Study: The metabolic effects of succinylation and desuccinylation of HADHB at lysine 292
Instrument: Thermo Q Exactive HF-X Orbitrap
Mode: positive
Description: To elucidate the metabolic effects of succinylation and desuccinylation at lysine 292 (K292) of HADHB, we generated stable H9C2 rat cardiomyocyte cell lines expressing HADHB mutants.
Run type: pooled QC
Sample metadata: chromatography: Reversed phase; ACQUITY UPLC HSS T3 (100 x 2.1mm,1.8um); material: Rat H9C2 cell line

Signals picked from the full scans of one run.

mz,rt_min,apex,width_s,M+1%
168.4442,0.61,1.6e6,4,-
163.0840,0.61,1.6e6,4,-
278.9536,0.62,6.8e6,3,-
442.9604,0.62,4.1e6,3,-
299.0096,0.62,3.8e6,4,-
263.1462,0.62,2.1e6,5,-
228.9839,0.62,1.9e6,3,-
308.2180,0.62,1.8e6,6,-
176.0917,0.62,1.3e6,3,-
205.4382,0.63,6.6e6,4,27
133.0973,0.63,6.4e6,6,-
197.0780,0.63,2.7e6,7,-
761.5154,0.65,8.7e6,3,-
556.5102,0.65,5.2e6,3,-
140.0679,0.65,4.2e6,6,-
437.0847,0.65,3.0e6,3,-
336.9862,0.65,2.3e6,3,-
204.9680,0.65,2.2e6,3,-
237.1464,0.65,2.2e6,10,-
411.0108,0.65,2.2e6,4,-
341.0667,0.65,1.9e6,3,-
228.1289,0.65,1.7e6,6,-
130.0864,0.66,9.7e6,6,-
191.0762,0.66,9.2e6,5,-
858.9915,0.66,8.4e6,2,-
254.9827,0.66,7.9e6,4,-
597.5155,0.66,7.8e6,3,-
687.0042,0.66,7.0e6,3,-
355.0832,0.66,6.1e6,4,-
75.4442,0.66,4.3e6,3,-
500.9914,0.66,4.2e6,3,-
273.0793,0.66,3.9e6,4,-
111.0532,0.66,3.8e6,5,-
165.0136,0.66,3.7e6,4,-
213.1099,0.66,3.7e6,7,-
418.9883,0.66,3.6e6,3,-
87.7485,0.66,3.5e6,4,-
195.0995,0.66,3.4e6,6,-
108.2484,0.66,3.4e6,3,-
128.7482,0.66,3.3e6,3,-
239.0893,0.66,3.3e6,7,-
325.1599,0.66,3.1e6,5,-
177.0610,0.66,3.0e6,4,-
87.7515,0.66,2.8e6,4,-
84.5557,0.66,2.7e6,3,-
93.6670,0.66,2.4e6,3,-
165.0889,0.66,2.2e6,10,-
90.9771,0.66,2.1e6,3,-
93.6700,0.66,2.1e6,3,-
181.0833,0.66,1.9e6,7,-
352.9853,0.66,1.7e6,5,-
413.2665,0.66,1.6e6,5,-
110.0717,0.66,1.5e6,6,-
209.1151,0.66,1.4e6,5,-
249.1094,0.66,1.2e6,4,-
125.0209,0.67,9.0e6,10,-
239.1617,0.67,7.4e6,9,-
156.0766,0.67,6.5e6,7,-
302.1444,0.67,5.8e6,8,-
467.1034,0.67,5.7e6,20,37
169.0951,0.67,5.7e6,5,-
348.9904,0.67,5.7e6,7,-
191.1045,0.67,3.4e6,8,-
183.0621,0.67,3.2e6,9,-
155.0789,0.67,2.5e6,6,-
178.0590,0.67,2.4e6,9,-
200.0406,0.67,2.1e6,4,-
167.0681,0.67,1.2e6,7,-
215.2229,0.68,3.5e6,4,-
541.1232,0.68,2.9e6,19,-
251.1255,0.68,1.9e6,7,-
106.0462,0.68,1.4e6,6,-
178.0084,0.69,4.4e6,2,-
460.7636,0.71,9.9e6,2,-
458.7644,0.71,9.3e6,2,-
480.7467,0.71,8.2e6,2,-
304.8272,0.71,8.1e6,2,-
482.7415,0.71,7.9e6,2,-
238.8637,0.71,5.7e6,14,-
202.9034,0.71,4.9e6,7,-
690.5511,0.72,9.9e6,5,-
374.7786,0.72,9.9e6,5,-
634.5892,0.72,7.0e6,6,-
472.6927,0.72,6.9e6,6,-
296.8215,0.72,6.8e6,14,-
576.6317,0.72,6.6e6,6,-
436.7367,0.72,6.4e6,5,-
432.7421,0.72,6.0e6,6,-
378.7768,0.72,5.8e6,6,-
518.6717,0.72,5.2e6,13,-
274.8385,0.72,5.2e6,6,-
414.7332,0.72,4.7e6,7,-
354.7776,0.72,4.5e6,13,-
320.8192,0.72,4.4e6,6,-
416.7320,0.72,3.5e6,4,-
578.6270,0.72,2.6e6,4,-
438.7324,0.72,2.0e6,4,-
401.9131,0.72,1.9e6,13,-
287.9928,0.72,1.8e6,4,-
664.5261,0.73,9.6e6,4,-
